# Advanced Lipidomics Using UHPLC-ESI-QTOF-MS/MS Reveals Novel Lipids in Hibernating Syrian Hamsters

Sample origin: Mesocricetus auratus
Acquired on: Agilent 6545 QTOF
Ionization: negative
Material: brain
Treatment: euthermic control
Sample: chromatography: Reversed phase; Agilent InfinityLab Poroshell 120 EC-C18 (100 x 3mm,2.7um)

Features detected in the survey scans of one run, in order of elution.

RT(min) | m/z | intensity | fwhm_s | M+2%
3.53 | 666.535 | 7.4e2 | 3 | -
3.54 | 644.315 | 5.7e3 | 4 | 8
3.54 | 305.215 | 5.5e3 | 4 | -
3.54 | 395.279 | 5.4e3 | 4 | -
3.54 | 613.540 | 4.7e3 | 5 | 13
3.54 | 409.242 | 3.6e3 | 4 | 40
3.54 | 667.532 | 3.2e3 | 3 | -
3.54 | 422.274 | 2.7e3 | 5 | -
3.54 | 374.275 | 2.7e3 | 4 | -
3.54 | 396.279 | 2.7e3 | 4 | -
3.54 | 707.545 | 2.3e3 | 3 | -
3.54 | 1024.040 | 2.0e3 | 7 | -
3.54 | 659.546 | 1.4e3 | 4 | -
3.54 | 312.172 | 1.3e3 | 6 | -
3.54 | 502.290 | 9.4e2 | 3 | -
3.54 | 507.353 | 9.4e2 | 11 | -
3.54 | 748.300 | 9.4e2 | 4 | -
3.54 | 890.323 | 7.5e2 | 3 | -
3.54 | 127.054 | 7.3e2 | 8 | -
3.54 | 440.285 | 9.4e2 | 6 | -
3.54 | 309.172 | 8.3e2 | 12 | -
3.54 | 329.269 | 8.1e2 | 4 | -
3.55 | 608.393 | 4.8e3 | 4 | 13
3.55 | 326.187 | 1.8e3 | 8 | -
3.55 | 471.334 | 1.7e3 | 55 | -
3.55 | 340.203 | 1.6e3 | 6 | -
3.55 | 469.301 | 1.1e3 | 7 | -
3.55 | 690.396 | 8.7e2 | 4 | -
3.56 | 435.287 | 4.0e3 | 3 | -
3.56 | 459.236 | 1.1e3 | 5 | -
3.56 | 364.959 | 1.0e3 | 36 | -
3.56 | 531.268 | 8.9e2 | 5 | -
3.58 | 471.276 | 1.5e3 | 9 | -
3.58 | 556.340 | 1.3e3 | 3 | -
3.59 | 439.306 | 1.8e3 | 3 | -
3.59 | 121.029 | 1.2e3 | 3 | -
3.59 | 410.327 | 7.6e2 | 3 | -
3.59 | 427.319 | 7.7e2 | 4 | -
3.59 | 405.250 | 7.5e2 | 3 | -
3.60 | 373.307 | 2.2e3 | 3 | -
3.61 | 200.892 | 1.3e3 | 24 | -
3.63 | 397.294 | 1.5e3 | 4 | -
3.64 | 670.330 | 1.2e3 | 4 | -
3.64 | 1006.009 | 1.2e3 | 22 | -
3.64 | 178.944 | 9.8e2 | 6 | -
3.64 | 169.983 | 9.7e2 | 26 | -
3.64 | 588.327 | 2.2e3 | 3 | -
3.68 | 375.290 | 2.2e3 | 3 | -
3.68 | 449.286 | 1.1e3 | 4 | -
3.68 | 611.525 | 9.1e2 | 3 | -
3.69 | 391.261 | 2.0e3 | 3 | 48
3.69 | 514.324 | 8.6e2 | 22 | -
3.69 | 997.012 | 1.6e3 | 140 | -
3.70 | 401.239 | 7.3e2 | 21 | -
3.72 | 110.007 | 1.1e3 | 23 | -
3.74 | 396.217 | 6.1e3 | 3 | -
3.75 | 399.322 | 3.9e3 | 4 | -
3.76 | 143.991 | 1.7e3 | 23 | -
3.76 | 511.016 | 1.7e3 | 36 | -
3.77 | 158.938 | 9.9e2 | 26 | -
3.83 | 154.947 | 8.0e2 | 23 | -
3.84 | 383.295 | 1.2e3 | 3 | -
3.87 | 515.351 | 7.9e2 | 6 | -
3.88 | 546.317 | 4.6e3 | 3 | -
3.88 | 628.320 | 3.1e3 | 3 | -
3.88 | 441.321 | 1.4e3 | 6 | -
3.88 | 792.326 | 1.0e3 | 4 | -
3.88 | 415.282 | 1.0e3 | 3 | -
3.88 | 156.942 | 9.9e2 | 27 | -
3.89 | 151.995 | 2.1e3 | 44 | -
3.89 | 710.323 | 1.5e3 | 4 | -
3.89 | 517.298 | 1.0e3 | 13 | -
3.89 | 180.939 | 9.4e2 | 23 | -
3.89 | 650.302 | 7.7e2 | 3 | -
3.89 | 519.292 | 8.7e2 | 14 | -
3.90 | 485.068 | 2.6e3 | 4 | 79
3.90 | 593.019 | 1.5e3 | 20 | -
3.90 | 468.281 | 1.3e3 | 4 | -
3.90 | 713.129 | 1.0e3 | 4 | -
3.91 | 242.175 | 1.9e3 | 5 | -
3.91 | 157.122 | 1.1e3 | 5 | -
3.92 | 321.279 | 2.4e3 | 4 | -
3.92 | 715.973 | 1.6e3 | 169 | -
3.93 | 351.232 | 1.3e3 | 3 | -
3.94 | 363.291 | 1.2e3 | 3 | -
3.94 | 270.251 | 1.1e3 | 8 | -
3.94 | 437.287 | 7.7e2 | 3 | -
3.95 | 627.556 | 6.3e3 | 2 | 8
3.96 | 622.516 | 8.8e2 | 4 | -
3.96 | 875.519 | 8.8e2 | 4 | 49
3.96 | 423.226 | 8.2e2 | 4 | -
3.97 | 691.553 | 5.8e3 | 5 | 24
3.97 | 611.276 | 5.7e3 | 5 | 8
3.97 | 703.573 | 4.1e3 | 4 | 23
3.97 | 379.253 | 3.3e3 | 4 | -
3.97 | 368.241 | 3.1e3 | 6 | -
3.97 | 835.526 | 2.8e3 | 4 | 13
3.97 | 421.298 | 2.4e3 | 4 | 57
3.97 | 490.330 | 2.4e3 | 4 | -
3.97 | 349.273 | 2.0e3 | 6 | -
3.97 | 917.527 | 1.7e3 | 4 | -
3.97 | 473.265 | 1.6e3 | 4 | -
3.97 | 555.265 | 1.6e3 | 5 | -
3.97 | 393.267 | 1.5e3 | 5 | 77
3.97 | 479.372 | 1.4e3 | 4 | -
3.97 | 383.188 | 1.1e3 | 5 | -
3.97 | 505.228 | 9.4e2 | 4 | -
3.97 | 390.264 | 8.5e2 | 4 | -
3.97 | 407.220 | 8.5e2 | 4 | -
3.97 | 803.642 | 8.3e2 | 3 | -
3.97 | 637.270 | 8.2e2 | 5 | -
3.97 | 485.224 | 8.0e2 | 4 | -
3.97 | 343.218 | 7.5e2 | 6 | -
3.98 | 753.523 | 4.7e3 | 3 | 12
3.98 | 391.261 | 4.0e3 | 4 | -
3.98 | 1204.265 | 3.8e3 | 4 | 17
3.98 | 689.557 | 3.6e3 | 4 | -
3.98 | 509.431 | 3.0e3 | 4 | -
3.98 | 487.262 | 2.7e3 | 4 | 26
3.98 | 409.277 | 2.3e3 | 14 | -
3.98 | 407.281 | 2.2e3 | 12 | -
3.98 | 569.266 | 1.9e3 | 5 | 59
3.98 | 405.260 | 1.8e3 | 5 | -
3.98 | 493.338 | 1.1e3 | 5 | -
3.98 | 977.774 | 1.1e3 | 3 | 33
3.98 | 959.517 | 9.4e2 | 4 | -
3.98 | 1059.776 | 9.0e2 | 2 | -
3.98 | 793.515 | 8.9e2 | 3 | -
3.98 | 463.243 | 8.6e2 | 3 | -
3.98 | 367.246 | 8.5e2 | 5 | -
3.98 | 501.277 | 7.4e2 | 6 | -
3.98 | 323.256 | 7.3e2 | 5 | -
3.99 | 541.368 | 1.6e3 | 4 | -
3.99 | 341.222 | 1.3e3 | 5 | -
3.99 | 651.268 | 1.3e3 | 6 | -
3.99 | 523.256 | 9.0e2 | 4 | -
3.99 | 495.334 | 8.5e2 | 5 | -
3.99 | 731.604 | 8.1e2 | 4 | -
3.99 | 610.577 | 3.2e3 | 3 | 13
3.99 | 693.277 | 2.3e3 | 6 | -
3.99 | 735.268 | 1.1e3 | 6 | -
4.00 | 408.283 | 7.9e2 | 11 | -
4.02 | 817.270 | 9.3e2 | 8 | -
4.04 | 441.299 | 1.2e3 | 3 | -
4.04 | 239.236 | 7.9e2 | 2 | -
4.04 | 188.959 | 1.0e3 | 44 | -
4.08 | 419.352 | 9.2e2 | 4 | -
4.09 | 555.288 | 2.9e3 | 4 | -
4.09 | 491.358 | 2.3e3 | 3 | -
4.09 | 394.257 | 1.3e3 | 4 | -
4.09 | 417.277 | 1.3e3 | 4 | -
4.09 | 405.271 | 1.2e3 | 4 | -
4.09 | 1230.281 | 9.8e2 | 3 | -
4.09 | 407.266 | 4.4e3 | 3 | -
4.09 | 473.286 | 4.4e3 | 4 | -
4.09 | 637.291 | 2.3e3 | 3 | -
4.09 | 799.107 | 2.3e3 | 3 | 28
4.09 | 369.300 | 1.9e3 | 18 | -
4.09 | 717.569 | 1.7e3 | 4 | 26
4.09 | 715.572 | 1.4e3 | 3 | -
4.09 | 619.566 | 1.3e3 | 3 | -
4.09 | 729.588 | 1.2e3 | 3 | 30
4.09 | 797.111 | 8.0e2 | 2 | -
4.09 | 535.447 | 7.7e2 | 3 | -
4.09 | 641.548 | 7.4e2 | 2 | -
4.10 | 375.289 | 9.5e2 | 3 | -
4.10 | 839.122 | 8.6e2 | 3 | -
4.10 | 595.281 | 7.4e2 | 4 | -
4.11 | 719.293 | 9.7e2 | 5 | -
4.12 | 412.343 | 5.2e3 | 4 | -
4.12 | 146.966 | 2.6e3 | 19 | -
4.14 | 1006.009 | 1.0e3 | 10 | -
4.14 | 433.292 | 1.5e3 | 3 | -
4.14 | 401.249 | 1.1e3 | 3 | -
4.15 | 375.267 | 3.5e3 | 3 | 40
4.15 | 385.293 | 1.6e3 | 3 | 45
4.15 | 595.530 | 1.4e3 | 3 | -
4.16 | 265.253 | 4.7e3 | 4 | -
4.16 | 623.561 | 1.5e3 | 3 | -
4.16 | 339.290 | 1.0e3 | 4 | -
4.16 | 174.953 | 7.6e2 | 11 | -
4.18 | 667.588 | 3.1e3 | 3 | 24
4.19 | 403.304 | 4.4e3 | 4 | 46
4.19 | 425.306 | 1.9e3 | 3 | -
4.19 | 477.288 | 1.0e3 | 4 | -
4.19 | 423.310 | 2.4e3 | 4 | -
4.19 | 419.261 | 2.0e3 | 4 | -
4.19 | 424.311 | 1.2e3 | 3 | -
4.19 | 402.308 | 9.7e2 | 3 | -
4.22 | 521.274 | 1.5e3 | 17 | -
4.23 | 465.357 | 1.4e3 | 4 | -
4.24 | 228.938 | 1.9e3 | 18 | -
4.24 | 495.368 | 1.3e3 | 4 | -
4.25 | 355.321 | 2.2e3 | 6 | -
4.25 | 143.991 | 1.8e3 | 17 | -
4.25 | 149.978 | 1.8e3 | 4 | -
4.25 | 383.316 | 1.6e3 | 34 | -
4.26 | 452.409 | 7.7e2 | 3 | -
4.28 | 381.337 | 2.8e3 | 7 | -
4.28 | 239.066 | 1.1e3 | 38 | -
